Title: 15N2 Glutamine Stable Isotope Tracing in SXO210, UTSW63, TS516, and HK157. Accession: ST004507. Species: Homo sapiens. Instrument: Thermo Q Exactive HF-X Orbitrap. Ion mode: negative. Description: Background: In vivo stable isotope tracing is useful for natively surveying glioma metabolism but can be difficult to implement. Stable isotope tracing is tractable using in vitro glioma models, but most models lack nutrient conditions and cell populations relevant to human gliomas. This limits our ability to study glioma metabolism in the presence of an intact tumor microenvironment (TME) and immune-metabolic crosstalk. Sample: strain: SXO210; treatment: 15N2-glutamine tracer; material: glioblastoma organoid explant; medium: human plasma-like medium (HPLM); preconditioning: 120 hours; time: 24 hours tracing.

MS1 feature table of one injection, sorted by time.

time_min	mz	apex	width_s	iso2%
9.07	168.026	1.5e5	10	-
9.07	164.984	8.5e4	7	-
9.07	158.127	7.0e4	43	-
9.07	297.243	6.4e4	16	-
9.07	186.113	5.7e4	8	-
9.09	199.170	1.9e5	72	-
9.09	242.985	1.0e5	51	-
9.09	337.898	9.1e4	17	-
9.09	123.056	8.7e4	22	-
9.09	180.088	8.0e4	16	-
9.09	204.970	7.7e4	12	-
9.11	352.997	8.1e5	12	44
9.11	323.028	2.9e5	10	-
9.11	333.059	2.7e5	8	-
9.11	147.030	1.5e5	10	-
9.11	94.995	1.1e5	9	-
9.11	166.063	1.0e5	13	-
9.11	156.030	1.0e5	14	-
9.11	140.986	8.3e4	25	-
9.11	351.997	8.1e4	12	-
9.11	418.901	7.6e4	27	-
9.11	131.071	7.6e4	23	-
9.11	94.030	6.4e4	41	-
9.11	374.979	6.3e4	12	-
9.11	87.047	6.0e4	9	-
9.13	356.992	2.8e5	13	-
9.13	77.040	2.7e5	5	-
9.13	159.030	1.4e5	13	-
9.13	215.012	6.0e4	9	-
9.13	258.975	4.7e4	7	-
9.15	121.038	1.1e5	19	-
9.15	311.975	6.2e4	16	-
9.17	130.051	6.0e5	7	-
9.17	369.983	5.4e5	10	-
9.17	385.957	2.2e5	13	-
9.17	225.007	1.7e5	12	-
9.17	99.009	1.6e5	5	-
9.17	167.997	1.5e5	9	-
9.17	445.053	1.1e5	8	-
9.17	171.066	9.4e4	67	-
9.17	425.949	7.6e4	7	-
9.17	113.061	7.2e4	19	-
9.17	185.154	6.8e4	17	-
9.17	197.958	6.6e4	29	-
9.17	155.037	6.6e4	14	-
9.17	87.020	5.7e4	54	-
9.17	307.080	5.5e4	30	-
9.17	255.237	5.2e4	15	-
9.17	326.187	4.8e4	12	-
9.17	356.998	4.6e4	8	-
9.19	606.074	8.5e5	12	-
9.19	347.003	6.9e5	10	-
9.19	348.998	2.9e5	10	-
9.19	246.968	2.9e5	9	-
9.19	302.533	2.1e5	12	-
9.19	324.945	1.8e5	10	-
9.19	335.017	1.6e5	7	-
9.19	291.083	1.3e5	8	-
9.19	165.056	1.1e5	8	-
9.19	174.947	8.3e4	8	-
9.19	368.985	7.4e4	15	-
9.19	113.035	6.9e4	15	-
9.19	255.238	5.1e4	14	-
9.19	165.578	4.8e4	24	-
9.19	94.972	4.8e4	10	-
9.21	78.959	5.9e5	12	-
9.21	116.035	2.1e5	148	-
9.21	618.085	8.2e4	14	-
9.21	451.986	7.5e4	9	-
9.21	342.956	7.1e4	8	-
9.21	280.957	6.7e4	52	-
9.21	132.868	6.5e4	5	-
9.21	324.983	5.5e4	9	-
9.23	129.056	3.0e5	156	-
9.23	241.002	1.2e5	7	-
9.23	250.994	9.7e4	10	-
9.23	92.975	8.6e4	36	-
9.23	628.056	8.3e4	12	-
9.23	127.040	6.4e4	57	-
9.23	101.079	5.8e4	93	-
9.23	112.015	4.7e4	28	-
9.25	143.107	1.3e5	57	-
9.25	94.995	9.5e4	7	-
9.25	119.032	6.7e4	7	-
9.25	187.025	6.2e4	17	-
9.25	177.040	6.1e4	67	-
9.25	118.969	5.2e4	22	-
9.27	156.991	8.8e5	6	-
9.27	119.011	1.3e5	16	-
9.27	133.014	9.2e4	9	-
9.27	164.994	7.0e4	14	-
9.27	380.905	6.5e4	41	-
9.27	99.045	4.9e4	16	-
9.29	292.891	4.9e5	5	-
9.29	310.902	3.8e5	5	-
9.29	233.924	1.8e5	6	-
9.29	335.902	1.1e5	29	-
9.29	339.928	6.7e4	15	-
9.29	154.950	5.6e4	9	-
9.29	328.984	5.4e4	62	-
9.29	193.014	5.0e4	6	-
9.30	147.030	4.9e5	10	-
9.30	356.898	8.5e4	63	-
9.30	96.977	6.6e4	17	-
9.30	130.957	6.3e4	15	-
9.30	221.066	5.5e4	10	-
9.32	127.897	7.0e4	36	-
9.32	88.006	5.7e4	55	-
9.34	229.012	3.8e5	14	-
9.34	181.014	3.5e5	17	-
9.34	125.024	6.2e4	20	-
9.34	233.154	5.6e4	13	-
9.34	155.071	5.5e4	15	-
9.34	191.056	5.1e4	25	-
9.36	165.036	1.7e5	13	-
9.36	347.040	9.7e4	10	-
9.36	204.913	6.1e4	16	-
9.36	157.062	5.2e4	114	-
9.38	112.040	9.2e4	39	-
9.38	85.029	8.7e4	31	-
9.38	124.004	7.6e4	15	-
9.38	126.019	7.5e4	23	-
9.38	84.009	5.7e4	17	-
9.38	156.066	5.4e4	69	-
9.40	102.064	1.9e5	105	-
9.40	119.059	1.5e5	104	-
9.40	119.032	7.5e4	7	-
9.40	155.037	6.7e4	15	-
9.40	80.012	5.7e4	9	-
9.40	456.857	5.5e4	9	-
9.40	141.030	4.8e4	15	-
9.42	163.061	1.4e5	27	-
9.42	344.958	7.6e4	9	-
9.42	166.027	6.6e4	7	-
9.42	324.983	6.2e4	26	-
9.42	94.038	5.0e4	16	-
9.42	267.029	4.6e4	8	-
9.44	73.029	4.5e5	144	-
9.44	134.047	8.7e4	52	-
9.44	199.097	6.2e4	19	-
9.44	303.003	6.2e4	12	-
9.44	213.186	4.8e4	15	-
9.46	160.025	2.2e5	10	-
9.46	119.011	1.3e5	6	-
9.46	322.986	1.0e5	33	-
9.46	119.032	8.3e4	19	-
9.46	124.004	8.2e4	8	-
9.46	236.918	7.2e4	71	-
9.46	96.977	5.6e4	14	-
9.46	253.217	5.6e4	48	-
9.46	548.016	5.2e4	9	-
9.48	164.981	1.0e6	5	-
9.48	346.993	4.3e5	12	-
9.48	122.025	2.5e5	123	-
9.48	82.030	8.2e4	10	-
9.48	179.035	8.0e4	16	-
9.48	118.041	7.2e4	16	-
9.48	155.037	5.9e4	29	-
9.48	108.021	4.7e4	19	-
9.48	300.883	4.6e4	13	-
9.48	148.051	4.6e4	9	-
9.50	165.010	1.8e5	9	-
9.50	94.995	1.2e5	24	-
9.50	180.088	6.0e4	6	-
9.50	207.051	5.0e4	12	-
9.50	162.020	4.9e4	31	-
9.50	139.938	4.7e4	8	-
9.52	121.054	3.4e5	10	-
9.52	165.007	2.4e5	29	-
9.52	165.036	1.9e5	37	-
9.52	165.033	1.9e5	6	-
9.52	96.009	1.7e5	71	-
9.52	173.009	9.4e4	5	-
9.54	130.957	6.1e4	21	-
9.54	164.035	5.8e4	39	-
9.54	141.056	5.0e4	67	-
9.56	145.014	3.8e5	8	-
9.56	161.009	8.3e4	13	-
9.56	159.102	5.2e4	22	-
9.56	204.913	4.9e4	12	-
9.58	101.024	5.0e5	248	-
9.58	261.073	1.8e5	17	-
9.58	323.015	1.6e5	9	-
9.58	191.020	5.8e4	10	-
9.58	538.861	5.0e4	15	-
9.60	289.033	3.8e5	9	-
9.60	327.181	5.6e4	51	-
9.61	232.924	9.2e5	7	-
9.61	173.957	4.2e5	95	-
9.61	292.891	3.4e5	5	-
9.61	310.902	2.0e5	10	-
9.61	234.921	8.9e4	8	-
9.61	282.207	4.7e4	14	-
9.63	370.868	2.3e5	6	-
9.63	233.924	1.9e5	6	-
9.63	314.928	5.8e4	20	-
9.63	92.025	4.8e4	15	-
9.65	121.004	3.3e5	20	-
9.65	86.025	1.1e5	30	-
9.65	124.004	8.6e4	27	-
9.65	140.986	7.8e4	17	-
9.65	425.080	7.1e4	12	-
9.65	242.176	6.9e4	34	-
9.65	209.934	6.7e4	71	-
9.65	326.187	6.2e4	30	-
9.65	275.935	5.3e4	79	-
9.67	98.967	5.6e5	5	-
9.67	92.928	4.3e5	6	-
9.67	94.925	2.4e5	6	-
9.67	239.077	2.1e5	6	-
9.67	347.003	1.7e5	6	-
9.67	142.020	1.2e5	91	-
9.67	118.969	9.0e4	9	-
9.67	196.065	7.0e4	29	-
9.67	271.105	6.0e4	80	-
9.67	302.890	4.7e4	35	-
9.69	77.040	2.3e5	31	-
9.69	121.032	2.1e5	6	-
9.69	246.981	1.6e5	34	-
9.69	156.912	6.5e4	58	-
9.71	178.972	1.1e5	61	-
9.71	71.014	9.6e4	14	-
9.71	96.977	7.5e4	14	-
9.71	165.098	7.0e4	60	-
9.71	197.958	5.9e4	29	-
9.71	221.082	4.8e4	5	-
9.71	80.917	4.6e4	13	-
9.73	115.003	9.0e5	10	-
9.73	210.931	2.1e5	93	-
9.73	236.988	1.2e5	12	-
9.75	325.184	4.5e5	5	-
9.75	265.148	3.9e5	5	-
9.75	311.168	3.0e5	6	-
9.75	339.200	1.4e5	6	-
9.75	94.995	1.1e5	91	-
9.75	194.997	8.4e4	16	-
9.77	83.025	3.1e5	28	-
9.77	132.056	1.6e5	5	-
9.77	107.036	1.5e5	6	-
9.77	281.248	1.0e5	28	-
9.77	91.030	9.8e4	20	-
9.77	118.041	9.1e4	8	-
9.77	148.051	8.5e4	12	-
9.77	302.947	6.6e4	22	-
9.77	263.012	4.8e4	54	-
9.77	440.883	4.6e4	29	-
9.79	165.058	1.0e6	9	-
9.79	210.007	3.2e5	12	-
9.79	116.972	1.8e5	53	-
9.79	121.039	8.8e4	30	-
9.79	141.030	5.4e4	29	-
9.81	362.050	1.9e5	13	-
9.81	124.040	1.4e5	149	-
9.81	133.043	6.1e4	13	-
9.81	234.976	5.9e4	45	-
9.81	155.071	4.9e4	26	-
9.83	182.997	2.4e5	10	-
9.83	565.047	1.6e5	10	-
9.83	123.020	8.5e4	6	-
9.83	147.030	6.5e4	8	-
9.85	120.035	1.9e5	131	-
9.85	137.035	8.4e4	23	-
9.87	241.217	7.3e4	14	-
9.87	158.127	4.8e4	15	-
9.89	125.900	1.4e5	41	-
9.89	341.025	1.1e5	6	-
9.89	169.098	8.4e4	31	-
9.89	89.026	7.3e4	8	-
9.89	356.999	6.2e4	6	-
9.89	138.028	6.0e4	70	-
9.89	204.913	5.2e4	49	-
9.91	165.983	1.0e5	27	-
9.91	107.025	6.9e4	15	-
9.91	225.062	6.8e4	63	-
9.91	154.966	6.1e4	12	-
9.91	282.958	4.7e4	20	-
9.91	286.916	4.7e4	49	-
9.92	223.020	1.2e5	55	-
9.92	126.019	9.3e4	38	-
9.94	139.007	6.4e4	38	-
9.94	152.035	4.6e4	13	-
9.96	99.009	1.4e5	70	-
9.98	165.057	6.3e5	9	-
9.98	262.955	1.5e5	65	-
9.98	152.986	1.5e5	12	-
9.98	154.966	6.5e4	50	-
9.98	150.002	6.5e4	8	-
9.98	130.087	6.4e4	66	-
9.98	259.921	6.2e4	100	-
9.98	213.186	5.3e4	48	-
10.00	165.007	2.6e5	10	-
10.00	220.944	1.5e5	78	-
10.00	165.028	1.4e5	29	-
10.00	165.039	1.1e5	36	-
10.00	278.929	6.8e4	43	-
10.00	156.030	6.7e4	30	-
10.02	225.219	1.6e5	27	-
10.02	158.989	1.0e5	37	-
10.02	119.038	8.1e4	8	-
10.02	335.902	7.4e4	7	-
10.02	168.989	5.8e4	111	-
10.02	154.960	5.0e4	37	-
10.04	121.054	3.0e5	7	-
10.04	225.221	1.0e5	9	-
10.08	181.014	1.7e5	15	-
10.08	127.897	5.9e4	52	-
10.10	123.034	9.5e4	29	-
10.10	119.031	9.1e4	28	-
10.10	336.999	7.9e4	8	-
10.10	363.007	6.2e4	5	-
10.10	185.154	5.5e4	93	-
10.10	99.045	5.4e4	35	-
10.10	166.063	4.8e4	13	-
10.12	164.979	9.3e5	6	-
10.14	292.891	5.1e5	5	-
10.14	166.054	4.9e5	86	-
10.14	325.184	4.5e5	5	-
10.14	311.168	4.0e5	9	-
10.14	310.902	3.6e5	5	-
10.14	233.924	2.8e5	6	-
10.14	286.912	1.9e5	6	-
10.14	234.921	1.4e5	5	-
10.14	292.946	1.4e5	6	-
10.14	174.947	1.1e5	60	-
10.14	155.947	1.1e5	19	-
10.14	314.927	9.4e4	13	-
10.14	156.944	8.0e4	9	-
10.14	233.978	7.7e4	8	-
10.14	174.962	6.6e4	64	-
10.14	282.207	5.4e4	17	-
10.14	238.108	5.3e4	21	-
10.14	186.113	5.2e4	24	-
10.14	165.578	4.8e4	20	-
10.16	99.006	7.5e5	189	-
10.16	241.980	1.8e5	12	-
10.16	165.036	1.5e5	20	-
10.16	154.014	7.7e4	45	-
10.16	156.030	5.4e4	10	-
10.18	207.051	6.4e4	30	-
10.18	339.927	5.3e4	27	-
10.18	154.087	4.9e4	43	-
10.20	191.056	5.1e4	21	-
10.20	194.988	4.7e4	19	-
10.22	165.040	7.5e4	10	-
10.22	124.004	7.5e4	33	-
10.22	116.072	6.3e4	29	-
10.22	141.019	5.9e4	13	-
10.22	129.038	5.0e4	56	-
10.23	611.144	2.5e5	12	-
10.25	165.059	1.0e6	6	-
10.25	165.031	2.7e5	23	-
10.25	165.027	1.9e5	7	-
10.25	171.139	8.9e4	30	-
10.25	242.966	5.1e4	21	-
10.27	119.011	1.2e5	22	-
10.29	305.068	1.5e5	13	-
10.29	147.030	6.5e4	7	-
10.29	154.966	6.3e4	23	-
10.31	165.057	8.3e5	9	-
10.31	188.981	6.8e4	10	-
10.33	167.026	2.5e5	59	-
10.33	77.040	1.8e5	8	-
10.33	76.970	1.6e5	21	-
10.33	225.218	1.5e5	12	-
10.33	155.005	1.3e5	8	-
10.33	114.936	1.2e5	38	-
10.33	124.051	6.1e4	15	-
10.33	139.015	5.2e4	89	-
10.33	286.974	4.8e4	26	-
10.35	164.979	9.2e5	6	-
10.35	208.934	6.3e5	95	-
10.35	106.041	6.1e5	12	-
10.35	124.007	1.7e5	41	-
10.35	288.909	8.1e4	27	-
10.35	170.833	7.7e4	5	-
10.35	136.040	6.6e4	20	-
10.35	168.836	5.6e4	9	-
10.37	181.009	2.2e5	124	-
10.39	198.992	1.1e5	12	-
10.39	204.970	7.8e4	58	-
10.39	89.026	6.6e4	31	-
10.39	135.045	6.5e4	20	-
10.39	162.020	4.8e4	40	-
10.41	73.029	3.6e5	6	-
10.41	82.030	5.4e4	8	-
10.41	327.181	5.0e4	47	-
10.43	91.030	1.2e5	13	-
10.43	140.986	6.6e4	33	-
10.43	132.057	6.3e4	13	-
10.43	148.051	5.2e4	8	-
10.43	118.041	4.9e4	17	-
10.43	106.043	4.9e4	8	-
10.45	165.036	1.1e5	8	-
10.45	166.018	6.4e4	19	-
10.47	325.184	5.8e5	5	-
10.47	311.168	4.6e5	5	-
10.47	292.891	3.9e5	5	-
10.47	310.902	3.0e5	5	-
10.47	339.199	2.6e5	5	-
10.47	233.924	1.9e5	5	-
